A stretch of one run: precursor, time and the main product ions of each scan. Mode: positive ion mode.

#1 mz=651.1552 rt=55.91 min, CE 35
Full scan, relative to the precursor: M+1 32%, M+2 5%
mzs = [271.0652,433.0941,475.2196,519.1096,565.0462]
intensities = [100,5,3,58,5]

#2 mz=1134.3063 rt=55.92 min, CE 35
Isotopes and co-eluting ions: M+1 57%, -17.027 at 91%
mzs = [516.1600,577.2657,639.3928,829.5991,894.4125,1093.3062]
intensities = [48,48,58,100,45,52]

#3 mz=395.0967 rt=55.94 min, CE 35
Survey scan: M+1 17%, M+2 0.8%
mzs = [119.0302,127.0456,146.9571,165.0401,230.9563,291.0543,377.2081]
intensities = [5,3,100,4,4,11,12]

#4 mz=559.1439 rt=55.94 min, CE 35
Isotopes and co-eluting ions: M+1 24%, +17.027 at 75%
mzs = [175.0449,219.9382,251.1722,253.0893,262.9639,293.9809,303.1994,311.1085,365.9944,389.3076,396.1425,419.1269,427.4338,436.2316,439.3699,441.5235,469.3445,473.0392,478.5295,485.4362,495.3693,499.2365,514.0634,515.4881,524.1224,541.3774,542.3710,543.2482]
intensities = [13,13,19,11,15,13,19,17,9,27,41,13,13,9,12,15,33,13,18,15,17,10,15,77,22,100,36,33]

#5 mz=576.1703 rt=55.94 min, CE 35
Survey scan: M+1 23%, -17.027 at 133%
mzs = [175.1992,190.8791,259.2246,273.3203,274.9948,285.1426,297.2948,303.3589,315.1774,348.9855,367.1591,395.0103,396.1113,401.3645,408.0535,443.3652,453.4498,455.3511,470.1873,485.1663,488.6569,498.8161,517.4205,541.3557,542.1751,553.3986,558.4834,559.3201]
intensities = [4,13,4,4,3,6,3,4,8,3,5,92,100,3,3,3,6,12,6,3,13,4,4,27,7,6,72,52]

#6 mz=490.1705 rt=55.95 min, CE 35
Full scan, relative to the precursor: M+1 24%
mzs = [146.9666,235.1977,270.9911,272.1506,307.3842,308.2970,308.9464,342.1707,343.3324,454.9557,471.2562,472.1503,473.2920,481.2180]
intensities = [39,2,39,54,2,9,100,16,9,3,3,12,40,2]

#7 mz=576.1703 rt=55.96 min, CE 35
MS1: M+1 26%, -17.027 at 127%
mzs = [395.0219,558.4730]
intensities = [100,43]

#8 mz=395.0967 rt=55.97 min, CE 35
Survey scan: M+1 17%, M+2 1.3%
mzs = [119.0118,127.0095,146.9559,165.0141,231.0688,291.0349,377.1935]
intensities = [4,3,100,4,4,13,12]

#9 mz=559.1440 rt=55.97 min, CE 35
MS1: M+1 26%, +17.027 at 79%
mzs = [199.0541,223.2309,250.9717,263.0007,293.1691,294.1823,311.1609,318.2984,373.4015,396.2125,397.2733,409.1241,411.3710,412.9320,416.0919,425.6520,463.2325,470.7429,474.7242,497.2708,515.3659,516.3088,527.1467,531.3773,532.5737,541.3939,542.3510,543.4250]
intensities = [28,18,17,17,20,25,29,12,14,36,36,16,31,12,46,20,12,16,13,21,47,39,19,16,35,100,61,71]

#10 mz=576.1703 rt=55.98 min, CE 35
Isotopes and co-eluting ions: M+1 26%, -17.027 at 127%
mzs = [251.0518,255.8185,266.9615,275.2877,293.1036,321.2913,371.3499,373.0623,393.2055,395.1035,396.1038,405.4615,421.1399,439.8127,443.3064,448.4959,454.9850,465.3600,512.4280,523.5016,531.0569,533.0150,541.2766,542.2372,543.0462,547.1053,559.2579,560.3318]
intensities = [8,9,6,8,11,8,8,6,7,100,94,7,5,6,8,8,7,16,10,8,6,13,62,13,6,12,77,7]

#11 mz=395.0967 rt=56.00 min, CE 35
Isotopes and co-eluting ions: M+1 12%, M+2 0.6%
mzs = [118.9605,126.8942,146.9270,165.0442,231.0641,291.1524,377.0735]
intensities = [4,3,100,5,5,13,14]

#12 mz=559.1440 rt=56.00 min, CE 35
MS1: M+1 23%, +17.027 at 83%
mzs = [181.1487,199.2146,255.2638,268.7854,293.2974,294.0755,311.0234,312.2930,337.1139,348.0989,377.1143,383.4323,446.3821,455.0260,457.6525,475.9761,478.9770,485.1619,498.9258,500.2451,506.3052,515.5301,516.3346,529.5584,533.4690,541.3377,542.3890,543.2162]
intensities = [12,23,11,29,28,17,22,11,12,13,18,13,17,19,15,24,15,17,13,39,14,75,44,18,15,59,100,94]

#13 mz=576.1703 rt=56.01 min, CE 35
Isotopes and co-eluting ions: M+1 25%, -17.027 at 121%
mzs = [225.0128,229.1885,231.2769,245.0628,313.0681,325.2023,329.1857,337.3407,372.4549,378.1243,395.1524,396.1179,400.9396,411.1086,439.2657,443.0660,478.2807,495.2249,496.1917,517.3591,535.1808,540.8947,542.4506,549.4476,558.3571,559.5439,560.3986,568.2923]
intensities = [6,4,5,5,7,10,7,5,18,4,70,100,8,5,6,8,10,7,8,19,5,33,6,15,27,71,8,17]

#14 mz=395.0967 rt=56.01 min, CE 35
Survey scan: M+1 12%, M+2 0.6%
mzs = [118.9164,119.9510,126.9879,146.9751,147.9622,164.9556,166.0421,212.8471,232.1054,291.1460,292.1328,377.1411,378.2517]
intensities = [6,4,4,100,72,4,3,2,3,6,16,6,20]

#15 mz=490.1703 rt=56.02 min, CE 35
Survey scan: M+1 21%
mzs = [239.1848,271.1132,272.1508,273.1361,314.8883,343.1631,361.1215,369.1022,397.1375,473.2426]
intensities = [4,6,3,6,3,100,13,2,3,38]

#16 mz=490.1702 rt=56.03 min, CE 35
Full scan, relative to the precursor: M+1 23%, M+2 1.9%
mzs = [239.1969,271.0336,272.0722,273.1516,287.2120,311.0088,343.2402,361.0627,369.0922,371.3232,397.1801,473.2314,474.2513]
intensities = [3,7,3,7,5,3,100,13,3,4,3,40,4]

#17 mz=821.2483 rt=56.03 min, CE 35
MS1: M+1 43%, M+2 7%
mzs = [271.0147,313.1971,433.1689,475.1548,501.2469,519.0582,573.2028,735.1417,803.1002]
intensities = [88,2,9,4,2,100,6,3,3]

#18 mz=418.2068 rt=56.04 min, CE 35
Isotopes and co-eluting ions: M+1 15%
mzs = [126.9300,129.0320,134.9688,144.9954,152.1114,152.9814,158.9276,213.1095,230.9161,248.9131,266.0514,284.1602,329.0930,347.2906,354.9047,355.8521,357.1657,365.0939,383.1890,387.1570,392.7357,399.7452,400.4552]
intensities = [31,3,99,16,8,5,3,8,100,65,2,67,2,6,5,3,4,10,12,7,3,10,10]

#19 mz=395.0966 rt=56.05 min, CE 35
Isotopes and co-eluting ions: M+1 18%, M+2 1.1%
mzs = [119.0442,119.9851,126.9111,146.9568,148.0425,165.0760,166.0849,231.0823,232.0065,291.1100,292.2050,377.2196,378.1775]
intensities = [4,4,5,100,77,2,2,4,5,6,18,5,22]

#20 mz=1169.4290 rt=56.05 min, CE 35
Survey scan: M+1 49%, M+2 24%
mzs = [433.1436,501.1266,519.0854,535.2089,561.2974,614.8835,637.5115,655.1445,655.8148,673.3828,705.3016,730.9985,749.1716,767.0529,859.2590,903.1431,921.1632,1007.3120,1125.2209,1132.3933,1151.1133]
intensities = [4,10,89,3,9,6,3,9,2,13,2,2,6,19,3,27,100,3,6,4,12]

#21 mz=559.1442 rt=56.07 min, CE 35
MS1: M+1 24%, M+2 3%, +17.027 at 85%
mzs = [195.1856,251.1606,292.9919,311.1939,326.6632,361.0883,363.2415,377.2478,386.2151,395.0807,396.2848,403.0345,427.1141,443.2959,448.0731,467.2880,476.3530,478.1030,513.2062,515.3535,522.7595,523.4951,527.2628,531.1372,537.1863,540.3436,541.2746,550.4874]
intensities = [14,25,51,38,9,7,7,12,7,100,6,7,8,6,11,7,9,8,15,50,9,8,9,8,8,26,36,8]

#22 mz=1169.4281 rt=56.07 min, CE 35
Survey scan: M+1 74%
mzs = [407.2477,501.1290,519.2359,543.0228,615.0555,637.6821,655.3766,673.5319,749.0632,767.1360,903.3531,921.2341,945.0580,1004.6764,1151.2632]
intensities = [3,6,100,3,7,3,7,20,8,9,18,62,3,3,16]

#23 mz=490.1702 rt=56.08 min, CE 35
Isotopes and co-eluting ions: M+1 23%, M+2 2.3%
mzs = [181.1844,239.0419,271.0125,271.9936,273.1350,287.0499,301.2647,309.1966,310.0674,343.2794,361.1859,369.2053,371.3151,397.1848,473.1382,474.1967]
intensities = [2,2,8,3,5,3,3,5,3,100,6,6,3,2,33,5]

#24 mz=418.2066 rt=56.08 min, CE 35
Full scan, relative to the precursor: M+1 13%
mzs = [126.9713,135.0746,144.9957,151.8643,152.9772,159.0275,171.1881,183.0937,188.9402,201.0733,213.0197,230.9821,246.8016,249.0133,265.9641,284.1201,289.0398,335.7010,337.2184,355.1191,356.7585,365.0384,383.1367,395.9270,400.2572,401.1436]
intensities = [30,67,11,7,4,8,2,3,2,5,11,100,2,46,5,43,2,3,3,7,10,5,16,2,11,5]

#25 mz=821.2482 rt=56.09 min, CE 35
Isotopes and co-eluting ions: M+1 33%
mzs = [271.1130,433.1691,475.1454,501.0646,519.0496,555.2230,573.1579,735.2054,789.1325,803.0873]
intensities = [90,11,4,2,100,2,7,3,3,5]

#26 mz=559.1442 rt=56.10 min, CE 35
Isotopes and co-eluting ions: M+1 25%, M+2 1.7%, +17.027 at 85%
mzs = [171.8625,236.2003,251.1343,293.2855,310.8486,358.3505,359.2195,365.1031,379.0668,395.0672,396.7281,409.2801,414.1937,425.1215,451.3564,455.0934,466.3175,468.4300,471.3214,499.3066,500.1104,501.2142,515.2394,523.1380,527.2387,530.0780,540.2492,541.1293]
intensities = [7,7,6,60,10,8,8,5,11,44,7,5,6,7,12,8,9,7,11,10,7,6,100,20,8,6,24,100]

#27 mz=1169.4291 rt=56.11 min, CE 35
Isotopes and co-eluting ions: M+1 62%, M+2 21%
mzs = [360.8698,379.2034,385.2461,433.2411,483.1828,499.0748,501.1729,519.1396,588.9005,655.2640,673.3120,731.1627,735.1106,748.9967,767.2756,855.7395,885.1603,903.1023,921.3535,1015.2877,1107.1277,1133.2434,1151.2753]
intensities = [4,3,3,2,2,3,3,100,2,12,11,4,3,4,4,3,6,18,65,2,3,4,29]

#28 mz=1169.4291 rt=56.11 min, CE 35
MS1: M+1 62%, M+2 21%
mzs = [368.4124,403.4546,519.0452,520.0781,525.8899,543.1790,544.4308,561.3002,616.3677,633.0447,638.4893,656.4585,673.8002,674.4575,698.1923,703.9686,767.4372,904.0674,921.1775,922.1974,946.3999,1008.2455,1031.6411,1105.4297,1125.8853,1152.3628]
intensities = [3,5,86,44,4,3,3,12,4,2,11,3,7,11,6,3,5,14,11,100,8,4,3,4,6,13]

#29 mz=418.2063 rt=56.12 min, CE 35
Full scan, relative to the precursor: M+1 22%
mzs = [126.8681,135.0541,144.9171,152.9614,159.0835,212.9318,219.2160,231.1207,243.0758,248.8660,261.1790,263.3075,265.9738,284.0316,289.0997,337.3135,342.0988,355.2246,356.7047,365.2067,372.3625,382.1069,383.1345,388.7718,397.0649,400.3482,401.1931,406.9420]
intensities = [26,83,10,6,5,10,3,100,6,90,3,2,10,58,3,8,3,3,12,6,4,4,17,3,4,13,6,3]

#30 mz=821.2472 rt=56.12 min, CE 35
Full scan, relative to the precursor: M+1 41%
mzs = [271.0618,433.0323,475.2251,519.0633,573.2247,735.1494,789.1031,803.3386]
intensities = [74,8,3,100,5,2,3,3]

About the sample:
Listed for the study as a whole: Petroselinum crispum, blank sample
Instrument: LTQ-FT (Thermo Fisher Scientific)
Sample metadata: cultivar: Paramount; tissue: shoot; treatment: greenhouse grown, 15N labeled
Project: LC-MS analysis of parsley
